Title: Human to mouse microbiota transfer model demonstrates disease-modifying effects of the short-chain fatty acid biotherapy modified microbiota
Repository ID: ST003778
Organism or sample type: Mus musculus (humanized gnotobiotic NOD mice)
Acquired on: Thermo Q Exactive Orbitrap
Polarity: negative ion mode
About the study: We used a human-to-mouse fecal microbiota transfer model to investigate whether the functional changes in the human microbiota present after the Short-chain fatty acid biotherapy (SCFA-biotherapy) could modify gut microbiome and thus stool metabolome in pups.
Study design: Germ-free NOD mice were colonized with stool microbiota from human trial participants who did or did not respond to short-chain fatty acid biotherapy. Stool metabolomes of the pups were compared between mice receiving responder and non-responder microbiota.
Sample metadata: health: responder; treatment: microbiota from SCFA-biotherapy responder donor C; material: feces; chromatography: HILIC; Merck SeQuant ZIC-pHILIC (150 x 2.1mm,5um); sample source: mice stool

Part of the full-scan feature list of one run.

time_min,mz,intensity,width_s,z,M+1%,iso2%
12.47,187.1086,1.5e6,16,-,-,-
12.47,172.0240,1.0e6,15,-,-,-
12.47,210.0773,7.5e5,20,-,-,-
12.47,272.9216,7.2e5,54,-,-,-
12.47,317.0990,4.1e5,38,-,-,-
12.47,585.1209,3.6e5,23,-,-,-
12.47,259.0821,3.4e5,22,-,-,-
12.47,173.0453,3.1e5,25,-,-,-
12.47,209.0908,3.0e5,14,-,-,-
12.49,242.1144,2.7e6,18,-,-,-
12.49,563.1398,2.1e6,26,-,-,-
12.49,233.1028,1.6e6,38,-,-,-
12.49,283.0677,7.4e5,12,-,-,-
12.49,145.9835,6.3e5,85,-,-,-
12.50,228.0988,1.6e6,18,-,-,-
12.50,278.0879,1.2e6,25,-,-,-
12.50,361.1254,9.6e5,23,1,27,-
12.50,338.1108,5.4e5,16,-,-,-
12.50,282.0602,3.5e5,69,-,-,-
12.52,258.0978,1.1e6,58,-,-,-
12.52,401.1669,4.7e5,61,-,-,-
12.52,185.0124,4.1e5,11,-,-,-
12.52,212.0163,3.7e5,15,-,-,-
12.53,129.0192,1.3e6,41,-,-,-
12.53,341.1465,3.2e5,31,-,-,-
12.55,200.0676,2.3e6,17,-,-,-
12.55,180.0776,1.6e6,23,-,-,-
12.55,304.0493,9.5e5,15,1,28,-
12.55,174.0406,5.2e5,20,-,-,-
12.55,359.1923,4.9e5,35,-,-,-
12.55,264.0966,4.6e5,16,-,-,-
12.55,197.0557,3.9e5,16,-,-,-
12.55,236.0773,3.9e5,21,-,-,-
12.55,449.1294,3.6e5,47,-,-,-
12.55,192.9811,3.4e5,15,-,-,-
12.55,217.1191,3.2e5,19,-,-,-
12.55,217.0353,3.1e5,28,-,-,-
12.55,96.9881,3.1e5,75,-,-,-
12.55,250.0813,2.9e5,16,-,-,-
12.55,229.0276,2.9e5,13,-,-,-
12.56,202.0356,5.5e5,15,-,-,-
12.56,293.0880,4.8e5,50,-,-,-
12.56,137.0354,4.3e5,27,-,-,-
12.56,268.9242,4.0e5,61,-,-,-
12.56,210.0877,3.2e5,24,-,-,-
12.56,225.0879,2.9e5,22,-,-,-
12.58,191.0196,2.3e6,15,-,-,-
12.58,300.1199,1.7e6,28,-,-,-
12.58,136.0878,8.9e5,23,-,-,-
12.58,564.1429,6.5e5,27,-,-,-
12.58,261.0870,6.2e5,15,-,-,-
12.58,312.9144,5.7e5,61,-,-,-
12.58,365.1355,4.7e5,26,-,-,-
12.58,288.0724,3.4e5,61,-,-,-
12.59,314.0706,7.1e5,18,-,-,-
12.59,359.1208,5.8e5,16,-,-,-
12.59,315.0869,4.3e5,22,-,-,-
12.59,242.0516,3.1e5,19,-,-,-
12.61,266.0780,1.1e6,36,-,-,-
12.61,332.1101,6.6e5,31,-,-,-
12.61,202.0601,4.4e5,29,-,-,-
12.62,158.0821,1.5e6,30,-,-,-
12.62,175.0719,1.3e6,26,-,-,-
12.62,244.0216,5.6e5,19,-,-,-
12.62,343.1624,4.7e5,15,-,-,-
12.62,344.0589,3.8e5,17,-,-,-
12.62,182.0127,3.5e5,16,-,-,-
12.64,115.0593,1.4e6,14,-,-,-
12.64,249.0049,4.8e5,17,-,-,-
12.64,228.9571,3.5e5,68,-,-,-
12.65,321.0821,1.4e6,25,-,-,-
12.65,289.1402,1.1e6,20,-,-,-
12.65,120.0697,7.0e5,15,-,-,-
12.65,198.0396,3.3e5,25,-,-,-
12.67,352.0425,1.6e6,15,-,-,-
12.67,356.1208,1.1e6,26,-,-,-
12.67,168.0776,8.1e5,16,-,-,-
12.67,160.0401,4.8e5,10,-,-,-
12.67,374.0245,4.5e5,11,-,-,-
12.67,322.1013,3.7e5,18,-,-,-
12.67,272.1333,3.2e5,16,-,-,-
12.68,381.1390,1.3e6,21,1,21,-
12.68,278.0451,1.0e6,14,-,-,-
12.68,293.1117,6.8e5,12,-,-,-
12.68,220.0826,6.4e5,27,-,-,-
12.68,222.0695,5.8e5,27,-,-,-
12.68,158.0457,5.8e5,32,-,-,-
12.68,268.0822,5.6e5,49,-,-,-
12.68,281.0883,5.0e5,46,-,-,-
12.68,461.1340,3.8e5,34,-,-,-
12.68,333.0283,3.4e5,23,-,-,-
12.68,203.0562,3.3e5,33,-,-,-
12.68,370.1253,3.3e5,26,-,-,-
12.70,151.0610,1.0e6,14,-,-,-
12.70,287.0346,6.6e5,15,-,-,-
12.70,192.0590,6.0e5,19,-,-,-
12.70,325.9842,2.9e5,13,-,-,-
12.71,271.1298,2.5e6,16,-,-,-
12.71,178.0719,1.6e6,18,1,10,-
12.71,250.0447,1.6e6,15,-,-,-
